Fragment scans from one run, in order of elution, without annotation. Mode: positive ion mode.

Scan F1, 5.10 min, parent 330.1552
weak (0-8%):
133.110 / 168.174 / 187.085 / 194.117 / 210.877 / 248.993 / 253.116 / 256.036 / 271.112 / 272.093 / 280.324 / 288.015 / 288.966 / 293.363 / 294.314 / 295.238 / 306.890
medium (8-33%):
186.101 / 270.077 / 311.316 / 312.273 / 313.243
strong (33-100%):
209.059 / 210.071

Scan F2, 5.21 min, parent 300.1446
weak (0-8%):
78.956 / 106.111 / 200.194 / 211.865 / 237.281 / 240.971 / 243.288 / 253.216 / 254.302 / 255.264 / 257.191 / 266.223 / 269.338 / 272.190 / 277.264 / 281.338 / 289.196 / 292.110
medium (8-33%):
240.214
strong (33-100%):
282.312 / 283.252

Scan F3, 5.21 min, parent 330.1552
weak (0-8%):
210.100 / 258.098
medium (8-33%):
145.105 / 186.058
strong (33-100%):
330.156

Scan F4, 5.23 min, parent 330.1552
weak (0-8%):
110.144 / 145.158 / 175.140 / 184.153 / 203.183 / 213.002 / 214.162 / 219.062 / 253.081 / 255.255 / 284.336 / 285.244 / 293.993 / 298.182 / 315.158
medium (8-33%):
210.798 / 248.975 / 258.201 / 268.324 / 269.259 / 273.095 / 288.741 / 295.332 / 313.293
strong (33-100%):
186.177 / 210.104 / 311.362 / 312.261

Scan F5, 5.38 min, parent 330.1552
weak (0-8%):
258.098
medium (8-33%):
145.105 / 186.058
strong (33-100%):
330.156

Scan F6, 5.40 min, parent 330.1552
weak (0-8%):
91.033 / 160.014 / 183.164 / 185.079 / 217.098 / 229.269 / 242.180 / 301.049 / 324.085
medium (8-33%):
73.073 / 187.065 / 193.189 / 200.182 / 210.092 / 255.164 / 258.136 / 267.154 / 269.302 / 271.199 / 272.139 / 284.256 / 288.808 / 311.373 / 313.291
strong (33-100%):
186.072 / 270.241 / 295.219 / 312.334

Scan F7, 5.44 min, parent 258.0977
weak (0-8%):
143.108 / 171.150 / 202.162 / 211.163 / 214.264 / 217.016 / 228.166 / 229.219 / 232.994
medium (8-33%):
88.895 / 142.090 / 160.150 / 170.142 / 184.080 / 226.271 / 239.292 / 241.259
strong (33-100%):
240.300

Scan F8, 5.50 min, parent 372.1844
weak (0-8%):
115.094 / 186.058 / 354.337
strong (33-100%):
372.184

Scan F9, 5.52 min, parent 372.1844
weak (0-8%):
129.106 / 135.087 / 137.126 / 192.203 / 193.153 / 194.077 / 221.259 / 240.740 / 245.160 / 256.243 / 282.276 / 287.252 / 290.350 / 309.189 / 310.365 / 319.374 / 326.344 / 327.393 / 356.073
medium (8-33%):
186.073 / 228.104 / 312.172 / 313.150 / 314.662 / 328.365 / 355.379
strong (33-100%):
336.231 / 354.427

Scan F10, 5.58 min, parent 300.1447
weak (0-8%):
107.038 / 170.005 / 199.051 / 200.222 / 211.208 / 220.179 / 236.181 / 237.208 / 241.001 / 254.201 / 256.148 / 259.002 / 262.076 / 275.006 / 277.063 / 277.781 / 280.128
medium (8-33%):
172.108 / 212.197 / 232.168 / 255.299 / 270.015
strong (33-100%):
282.229 / 283.240

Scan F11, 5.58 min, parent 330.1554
weak (0-8%):
258.098
medium (8-33%):
145.105 / 186.058
strong (33-100%):
330.156

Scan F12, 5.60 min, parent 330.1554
weak (0-8%):
146.094 / 181.161 / 186.793 / 200.226 / 201.128 / 207.154 / 226.228 / 235.187 / 238.233 / 253.109 / 254.103 / 258.071 / 273.251 / 288.274 / 302.367
medium (8-33%):
102.897 / 136.924 / 202.206 / 231.216 / 255.262 / 270.222 / 272.272 / 293.944 / 295.153 / 313.240
strong (33-100%):
186.012 / 311.342 / 312.373

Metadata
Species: Homo sapiens
Acquired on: LTQ Orbitrap Velos
Method: positive ion mode lipidomics, LC-MS/MS
Treatment: vehicle (DMSO)
Strain: Huh7 cell line
Material: cultured cells (lipid extract)
Time: 72 h
Project: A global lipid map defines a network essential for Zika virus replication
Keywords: lipidomics, Zika virus
